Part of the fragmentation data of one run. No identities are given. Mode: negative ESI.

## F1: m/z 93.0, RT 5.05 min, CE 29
[59.9, 1]
[73.9, 1]
[92.7, 100]

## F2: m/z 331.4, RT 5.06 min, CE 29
[287.2, 1]
[313.3, 100]
[314.3, 25]
[331.3, 30]

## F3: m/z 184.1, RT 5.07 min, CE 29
[88.7, 44]
[90.8, 14]
[91.8, 19]
[114.8, 14]
[115.9, 21]
[121.0, 25]
[138.9, 18]
[140.0, 21]
[141.0, 15]
[144.9, 15]
[146.0, 35]
[146.9, 33]
[164.7, 61]
[165.9, 100]

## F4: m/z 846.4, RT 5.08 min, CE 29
[447.4, 3]
[684.5, 1]
[699.4, 37]
[725.5, 100]
[726.6, 24]
[769.4, 14]
[770.2, 2]
[784.5, 96]
[785.1, 2]

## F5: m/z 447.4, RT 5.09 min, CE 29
[148.8, 9]
[158.8, 4]
[178.8, 3]
[240.8, 2]
[267.1, 2]
[347.1, 11]
[348.3, 2]
[367.1, 1]
[417.1, 21]
[418.2, 5]
[431.0, 1]
[432.1, 4]
[433.3, 1]
[447.2, 100]

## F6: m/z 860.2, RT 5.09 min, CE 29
[379.3, 1]
[585.4, 2]
[696.8, 1]
[699.5, 24]
[713.7, 2]
[725.5, 76]
[726.5, 9]
[765.7, 4]
[769.5, 5]
[770.6, 2]
[782.5, 1]
[784.5, 100]
[798.5, 3]
[841.4, 2]

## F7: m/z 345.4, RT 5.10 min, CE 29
[301.1, 1]
[309.2, 2]
[313.2, 100]
[314.2, 23]
[327.2, 4]
[331.3, 33]
[332.4, 9]

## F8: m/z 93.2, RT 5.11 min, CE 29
[92.8, 100]

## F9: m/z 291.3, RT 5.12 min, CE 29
[125.0, 7]
[170.9, 12]
[185.0, 100]
[186.1, 8]
[193.1, 6]
[197.1, 14]
[199.1, 3]
[208.9, 7]
[247.1, 19]
[248.0, 3]
[273.2, 52]
[274.1, 10]
[275.1, 4]
[289.2, 5]

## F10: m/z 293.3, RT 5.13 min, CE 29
[171.0, 25]
[185.0, 7]
[186.1, 3]
[195.1, 1]
[196.9, 2]
[231.2, 1]
[236.1, 2]
[249.1, 1]
[274.5, 5]
[275.1, 100]
[276.1, 5]

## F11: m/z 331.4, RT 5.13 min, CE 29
[295.4, 1]
[313.3, 100]
[314.4, 21]
[331.3, 28]

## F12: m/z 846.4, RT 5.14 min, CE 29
[699.5, 38]
[725.6, 87]
[726.6, 20]
[769.5, 14]
[770.5, 2]
[784.5, 100]

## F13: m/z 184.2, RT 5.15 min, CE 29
[88.7, 48]
[89.7, 15]
[90.7, 26]
[91.8, 14]
[120.2, 16]
[132.9, 15]
[138.8, 22]
[139.9, 14]
[140.9, 16]
[145.1, 16]
[146.0, 24]
[147.0, 31]
[164.8, 55]
[165.9, 100]

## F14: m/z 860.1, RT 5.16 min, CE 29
[698.9, 3]
[699.5, 25]
[712.9, 2]
[723.4, 3]
[725.5, 85]
[726.5, 9]
[739.4, 2]
[769.7, 11]
[782.6, 5]
[783.3, 2]
[784.5, 100]
[796.1, 2]
[798.5, 7]
[825.2, 4]

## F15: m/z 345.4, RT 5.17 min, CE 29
[313.4, 100]
[314.3, 20]
[327.3, 4]
[331.3, 29]
[332.3, 8]

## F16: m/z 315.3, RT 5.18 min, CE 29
[141.1, 3]
[155.1, 2]
[171.0, 8]
[253.2, 1]
[259.4, 1]
[269.2, 2]
[271.3, 2]
[279.0, 8]
[280.3, 2]
[295.2, 7]
[297.2, 100]
[298.2, 18]
[311.3, 4]
[313.3, 5]

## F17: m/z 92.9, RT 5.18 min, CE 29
[61.9, 1]
[73.0, 1]
[92.8, 100]

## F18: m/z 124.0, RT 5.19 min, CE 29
[59.7, 5]
[61.7, 76]
[79.6, 85]
[90.8, 25]
[91.8, 9]
[92.9, 3]
[103.8, 9]
[104.9, 12]
[105.9, 4]
[108.0, 3]
[108.9, 5]
[123.8, 100]

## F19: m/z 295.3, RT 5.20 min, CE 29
[171.1, 67]
[172.1, 5]
[179.0, 5]
[185.0, 4]
[186.0, 5]
[195.1, 7]
[197.1, 2]
[198.1, 2]
[210.1, 2]
[237.1, 2]
[251.2, 4]
[277.1, 100]
[278.1, 16]
[295.2, 3]

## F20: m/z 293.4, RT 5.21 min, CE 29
[124.9, 8]
[141.0, 5]
[148.9, 8]
[184.9, 100]
[186.0, 9]
[197.0, 41]
[198.0, 3]
[209.0, 7]
[221.1, 10]
[223.0, 3]
[236.0, 24]
[249.1, 14]
[275.1, 23]
[276.2, 4]

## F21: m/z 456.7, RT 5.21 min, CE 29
[152.9, 10]
[195.2, 7]
[216.0, 26]
[242.2, 100]
[243.0, 14]
[285.2, 7]
[352.2, 27]
[395.3, 57]
[409.4, 7]
[411.4, 9]
[412.2, 11]
[413.5, 12]
[437.6, 15]
[439.3, 11]

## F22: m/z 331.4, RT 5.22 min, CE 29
[299.3, 1]
[313.3, 100]
[314.3, 23]
[331.3, 28]

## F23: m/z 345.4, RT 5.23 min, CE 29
[313.3, 100]
[314.2, 24]
[327.3, 3]
[331.3, 33]
[332.3, 9]

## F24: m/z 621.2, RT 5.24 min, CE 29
[449.3, 1]
[453.3, 2]
[477.2, 3]
[495.3, 1]
[519.1, 3]
[533.2, 2]
[537.1, 100]
[551.1, 9]
[561.0, 4]
[579.1, 9]

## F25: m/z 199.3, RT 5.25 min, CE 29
[181.0, 1]
[199.1, 100]

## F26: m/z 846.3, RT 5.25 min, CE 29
[447.4, 1]
[684.6, 2]
[699.0, 5]
[699.6, 39]
[725.5, 100]
[726.6, 19]
[769.5, 15]
[770.6, 2]
[784.6, 94]
[828.6, 1]

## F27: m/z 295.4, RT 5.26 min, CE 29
[124.9, 12]
[138.9, 14]
[141.0, 8]
[151.0, 19]
[155.0, 51]
[156.1, 7]
[171.1, 9]
[185.0, 14]
[235.3, 7]
[251.2, 100]
[252.2, 19]
[259.1, 6]
[277.2, 47]
[278.3, 9]

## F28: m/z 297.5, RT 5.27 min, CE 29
[155.0, 23]
[156.2, 5]
[157.0, 31]
[170.9, 34]
[182.9, 19]
[183.9, 6]
[196.9, 6]
[197.9, 10]
[252.2, 9]
[253.2, 6]
[278.1, 8]
[279.2, 100]
[280.2, 20]
[297.2, 52]

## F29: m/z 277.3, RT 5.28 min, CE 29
[191.0, 2]
[192.1, 3]
[206.2, 1]
[233.2, 100]
[234.2, 14]

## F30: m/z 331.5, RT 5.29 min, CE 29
[313.2, 100]
[314.2, 24]
[331.3, 28]

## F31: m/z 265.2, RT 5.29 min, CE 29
[96.7, 100]
[221.2, 3]
[265.1, 4]

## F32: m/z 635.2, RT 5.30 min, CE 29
[449.2, 2]
[467.2, 4]
[491.2, 3]
[509.3, 1]
[533.1, 4]
[551.1, 100]
[575.1, 4]
[593.0, 9]

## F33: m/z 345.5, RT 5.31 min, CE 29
[313.4, 100]
[314.3, 19]
[327.5, 2]
[331.3, 31]
[332.3, 8]

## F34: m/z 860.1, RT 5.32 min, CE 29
[697.5, 3]
[698.7, 5]
[699.6, 27]
[723.6, 2]
[725.5, 94]
[726.5, 12]
[727.8, 2]
[769.4, 8]
[770.3, 4]
[782.9, 2]
[784.5, 100]
[798.3, 6]
[824.5, 2]
[841.7, 2]

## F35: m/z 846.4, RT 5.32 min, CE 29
[684.6, 2]
[699.5, 41]
[709.7, 1]
[710.5, 1]
[725.6, 100]
[726.6, 18]
[768.8, 3]
[769.6, 14]
[770.6, 3]
[771.6, 2]
[782.6, 1]
[784.5, 95]

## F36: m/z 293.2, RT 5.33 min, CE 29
[139.0, 29]
[153.0, 18]
[191.1, 29]
[203.0, 7]
[221.2, 15]
[224.2, 8]
[229.2, 8]
[231.2, 7]
[236.1, 49]
[245.2, 100]
[246.2, 18]
[247.2, 59]
[248.2, 18]
[275.1, 28]

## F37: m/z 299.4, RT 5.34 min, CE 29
[156.0, 7]
[157.1, 6]
[171.1, 49]
[172.2, 38]
[173.1, 6]
[253.2, 23]
[254.2, 8]
[255.1, 7]
[280.1, 100]
[281.3, 45]
[282.4, 10]
[296.5, 5]
[297.3, 13]
[299.4, 5]

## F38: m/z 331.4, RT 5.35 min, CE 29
[313.2, 100]
[314.3, 24]
[331.4, 29]

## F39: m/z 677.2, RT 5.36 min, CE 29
[393.5, 1]
[397.2, 2]
[491.0, 2]
[509.2, 7]
[533.1, 6]
[551.3, 2]
[575.1, 2]
[592.4, 9]
[593.0, 100]
[616.7, 2]
[617.3, 4]
[635.1, 8]

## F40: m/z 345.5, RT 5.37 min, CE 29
[313.3, 100]
[314.2, 24]
[327.3, 2]
[331.3, 31]
[332.4, 8]

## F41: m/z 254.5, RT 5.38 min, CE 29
[197.1, 1]
[209.1, 1]
[226.1, 1]
[233.4, 3]
[234.2, 14]
[235.3, 3]
[254.4, 100]

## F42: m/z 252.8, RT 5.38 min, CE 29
[206.9, 5]
[209.4, 5]
[223.1, 2]
[231.7, 4]
[232.5, 8]
[233.3, 51]
[234.3, 69]
[235.4, 33]
[252.4, 100]

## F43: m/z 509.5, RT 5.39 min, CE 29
[253.4, 100]
[254.3, 93]
[255.2, 2]

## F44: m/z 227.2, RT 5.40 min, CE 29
[208.1, 2]
[209.1, 4]
[227.1, 100]

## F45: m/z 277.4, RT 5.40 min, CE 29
[179.0, 6]
[191.1, 2]
[205.2, 2]
[233.1, 100]
[234.3, 16]
[257.2, 5]
[258.2, 2]
[259.2, 28]
[260.3, 6]
[275.3, 29]

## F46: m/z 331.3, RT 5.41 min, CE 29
[313.3, 100]
[314.3, 21]
[331.3, 29]

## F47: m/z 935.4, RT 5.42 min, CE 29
[277.2, 26]
[287.2, 3]
[301.1, 2]
[305.1, 2]
[361.2, 1]
[379.2, 47]
[397.2, 29]
[415.3, 3]
[565.3, 3]
[657.1, 100]
[675.2, 33]

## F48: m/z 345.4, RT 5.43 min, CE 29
[313.3, 100]
[314.3, 21]
[327.4, 1]
[331.3, 31]
[332.3, 8]

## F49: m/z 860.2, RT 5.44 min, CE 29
[699.5, 36]
[725.6, 71]
[726.6, 7]
[727.8, 5]
[728.9, 3]
[738.7, 2]
[769.6, 14]
[770.7, 2]
[783.0, 3]
[784.6, 100]
[798.4, 5]
[817.5, 2]
[824.7, 5]
[841.7, 2]

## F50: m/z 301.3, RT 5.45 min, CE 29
[168.8, 79]
[169.7, 16]
[213.1, 87]
[214.2, 19]
[254.2, 100]
[255.4, 54]
[256.5, 22]
[257.2, 47]
[269.0, 38]
[273.3, 20]
[283.3, 36]
[285.1, 16]
[286.1, 61]
[301.2, 25]

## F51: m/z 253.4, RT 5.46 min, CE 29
[82.8, 3]
[100.5, 1]
[112.8, 2]
[160.9, 3]
[197.0, 1]
[207.3, 2]
[209.3, 4]
[222.1, 2]
[225.2, 1]
[233.5, 2]
[235.0, 100]
[236.2, 19]
[237.0, 2]
[253.2, 33]

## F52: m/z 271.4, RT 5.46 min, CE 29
[225.2, 100]
[226.2, 15]
[253.1, 3]

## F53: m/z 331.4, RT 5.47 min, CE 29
[313.3, 100]
[314.3, 21]
[331.4, 28]

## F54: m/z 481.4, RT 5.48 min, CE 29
[152.9, 2]
[245.1, 13]
[253.2, 4]
[409.4, 100]
[410.4, 16]
[425.2, 3]

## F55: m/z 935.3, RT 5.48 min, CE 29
[277.3, 25]
[287.1, 2]
[301.0, 1]
[305.1, 3]
[319.1, 1]
[361.2, 2]
[379.2, 43]
[397.2, 27]
[415.4, 5]
[565.2, 2]
[657.2, 100]
[675.2, 33]

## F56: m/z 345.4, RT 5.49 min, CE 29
[313.2, 100]
[314.2, 23]
[327.3, 2]
[331.2, 32]
[332.3, 9]

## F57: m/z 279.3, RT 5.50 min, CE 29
[82.8, 2]
[233.5, 1]
[243.2, 3]
[259.1, 4]
[261.1, 100]
[262.3, 20]
[276.1, 3]
[279.2, 4]

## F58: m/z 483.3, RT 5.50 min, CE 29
[153.0, 20]
[226.9, 13]
[245.1, 2]
[255.2, 100]
[256.3, 14]
[410.4, 2]

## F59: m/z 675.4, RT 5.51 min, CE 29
[235.1, 5]
[253.1, 1]
[277.2, 2]
[287.0, 4]
[305.2, 7]
[397.1, 100]
[415.2, 33]
[641.8, 1]

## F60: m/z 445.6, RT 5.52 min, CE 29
[191.0, 13]
[192.1, 2]
[295.3, 5]
[313.3, 100]
[314.3, 22]
[331.3, 20]
[332.3, 5]
[415.4, 41]
[416.4, 13]
[427.5, 16]
[428.5, 5]

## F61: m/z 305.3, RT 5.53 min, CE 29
[261.3, 1]
[269.4, 1]
[287.2, 100]

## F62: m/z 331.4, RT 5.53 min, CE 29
[313.3, 100]
[314.2, 23]
[331.3, 29]

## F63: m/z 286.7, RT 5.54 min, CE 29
[137.1, 16]
[149.1, 78]
[151.0, 17]
[203.2, 14]
[205.0, 16]
[217.0, 21]
[239.1, 86]
[240.2, 18]
[245.2, 38]
[265.5, 26]
[266.4, 68]
[269.2, 59]
[271.3, 37]
[286.3, 100]

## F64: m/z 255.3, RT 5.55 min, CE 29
[237.2, 10]
[238.1, 2]
[255.2, 100]

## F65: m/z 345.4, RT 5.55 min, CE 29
[313.4, 100]
[314.2, 23]
[327.3, 1]
[331.3, 32]
[332.3, 8]

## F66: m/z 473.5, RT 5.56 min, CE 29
[205.1, 17]
[206.2, 3]
[267.2, 4]
[268.2, 1]
[401.2, 1]
[416.2, 1]
[443.3, 3]
[444.3, 1]
[457.4, 15]
[458.4, 18]
[459.4, 4]
[473.5, 100]

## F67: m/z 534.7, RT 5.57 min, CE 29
[255.1, 100]
[283.4, 10]
[295.2, 12]
[306.3, 12]
[401.3, 21]
[403.4, 73]
[445.5, 13]
[473.4, 14]
[487.2, 13]
[489.4, 29]
[490.4, 15]
[502.6, 16]
[504.5, 26]
[517.5, 19]

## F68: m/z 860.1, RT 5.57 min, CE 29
[605.6, 38]
[697.7, 32]
[699.7, 24]
[723.3, 38]
[724.1, 18]
[725.6, 79]
[727.7, 82]
[728.8, 37]
[738.8, 19]
[769.7, 71]
[770.7, 36]
[784.6, 100]
[824.7, 19]
[843.5, 64]

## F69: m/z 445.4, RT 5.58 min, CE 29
[191.0, 12]
[192.0, 2]
[295.2, 5]
[296.3, 1]
[313.4, 100]
[314.4, 18]
[331.2, 20]
[332.3, 5]
[415.4, 37]
[416.5, 13]
[427.5, 14]
[428.6, 5]

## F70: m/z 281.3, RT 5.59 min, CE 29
[94.8, 2]
[98.0, 1]
[126.9, 2]
[183.2, 4]
[232.9, 1]
[237.2, 2]
[239.3, 2]
[245.3, 4]
[261.3, 9]
[262.2, 15]
[263.2, 98]
[264.3, 22]
[279.4, 2]
[281.3, 100]

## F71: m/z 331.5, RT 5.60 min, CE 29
[313.3, 100]
[314.3, 24]
[331.3, 29]

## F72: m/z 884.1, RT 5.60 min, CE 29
[534.8, 11]
[535.5, 100]
[605.4, 64]
[606.3, 16]
[623.2, 75]
[624.4, 20]
[722.7, 69]
[723.6, 18]
[766.6, 11]
[807.9, 22]
[808.6, 89]
[826.7, 26]
[841.7, 14]
[865.3, 14]

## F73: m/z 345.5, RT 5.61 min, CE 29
[313.3, 100]
[314.3, 21]
[327.3, 1]
[331.4, 32]
[332.4, 7]

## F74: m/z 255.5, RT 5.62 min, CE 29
[130.1, 1]
[164.8, 1]
[209.1, 1]
[210.0, 1]
[211.1, 2]
[212.1, 1]
[221.9, 1]
[234.3, 1]
[235.8, 1]
[237.3, 14]
[238.3, 2]
[255.3, 100]

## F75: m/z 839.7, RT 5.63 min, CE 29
[277.3, 1]
[559.4, 100]
[560.3, 26]
[561.4, 61]
[562.4, 15]
[577.4, 2]
[578.5, 1]
[579.4, 2]

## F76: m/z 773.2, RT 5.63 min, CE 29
[277.2, 100]
[513.1, 8]
[641.6, 22]
[757.6, 1]

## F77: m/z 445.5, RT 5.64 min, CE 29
[191.0, 12]
[191.9, 2]
[295.4, 6]
[296.3, 1]
[313.2, 100]
[314.2, 23]
[331.3, 20]
[332.4, 5]
[415.3, 39]
[416.3, 13]
[427.3, 16]
[428.4, 7]

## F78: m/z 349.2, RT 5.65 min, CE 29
[236.3, 1]
[250.2, 2]
[287.4, 2]
[305.1, 95]
[314.3, 5]
[315.4, 14]
[316.3, 100]
[317.4, 10]
[330.4, 4]
[331.2, 2]
[332.4, 2]
[334.3, 36]
[335.3, 2]

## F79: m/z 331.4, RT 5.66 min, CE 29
[313.4, 100]
[314.3, 19]
[331.3, 28]

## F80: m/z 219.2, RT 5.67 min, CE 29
[132.9, 30]
[134.0, 15]
[135.0, 3]
[147.0, 7]
[147.9, 14]
[149.0, 2]
[161.0, 3]
[162.1, 13]
[163.0, 3]
[175.1, 2]
[176.0, 7]
[190.0, 4]
[205.0, 2]
[219.2, 100]

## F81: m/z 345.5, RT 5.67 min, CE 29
[313.3, 100]
[314.2, 23]
[327.2, 1]
[331.3, 30]
[332.3, 9]

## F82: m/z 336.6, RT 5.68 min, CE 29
[149.2, 8]
[174.7, 5]
[209.9, 7]
[262.9, 7]
[291.3, 17]
[292.2, 11]
[293.5, 7]
[304.3, 25]
[305.3, 5]
[309.2, 5]
[315.5, 25]
[317.3, 100]
[318.3, 18]
[319.4, 38]

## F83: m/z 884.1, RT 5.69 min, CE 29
[459.3, 8]
[533.3, 6]
[534.8, 6]
[535.4, 62]
[722.6, 24]
[723.6, 17]
[749.5, 22]
[807.9, 16]
[808.5, 100]
[826.6, 16]
[842.2, 7]
[847.5, 74]
[848.6, 29]
[849.6, 12]

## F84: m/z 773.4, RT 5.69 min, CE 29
[277.2, 100]
[513.1, 10]
[641.6, 3]

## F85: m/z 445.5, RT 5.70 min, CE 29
[191.0, 12]
[192.1, 2]
[295.3, 5]
[313.2, 100]
[314.2, 21]
[331.3, 22]
[332.4, 5]
[415.4, 39]
[416.3, 12]
[427.4, 15]
[428.4, 6]

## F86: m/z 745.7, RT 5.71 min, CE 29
[255.3, 100]
[256.2, 12]
[277.2, 9]
[278.3, 5]
[279.2, 99]
[280.3, 17]
[391.2, 7]
[415.3, 46]
[416.2, 9]
[489.3, 26]
[490.3, 5]
[507.4, 23]
[508.4, 5]
[655.7, 5]

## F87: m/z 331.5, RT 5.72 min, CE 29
[313.2, 100]
[314.2, 23]
[331.2, 29]

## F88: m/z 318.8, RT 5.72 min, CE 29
[256.6, 4]
[268.2, 2]
[272.2, 2]
[274.0, 2]
[275.3, 2]
[284.8, 2]
[285.4, 8]
[286.1, 8]
[297.6, 15]
[298.6, 62]
[299.5, 15]
[303.3, 5]
[304.2, 3]
[318.5, 100]

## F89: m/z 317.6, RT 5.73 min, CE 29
[190.2, 3]
[259.0, 3]
[285.5, 4]
[297.5, 20]
[298.6, 100]
[317.5, 5]

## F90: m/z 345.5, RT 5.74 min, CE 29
[313.3, 100]
[314.3, 23]
[327.4, 1]
[331.3, 32]
[332.3, 9]

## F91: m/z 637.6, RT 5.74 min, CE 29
[317.5, 100]
[318.5, 90]
[319.4, 3]
[339.4, 3]
[382.4, 3]
[394.2, 2]
[505.4, 15]
[506.5, 5]
[606.6, 1]

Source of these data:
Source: Nicotiana tabacum
This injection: material: leaf; method: LC-MS negative ion mode, Thermo LTQ; strain: White Burley
Title: M-CMV infected Nicotiana tabacum
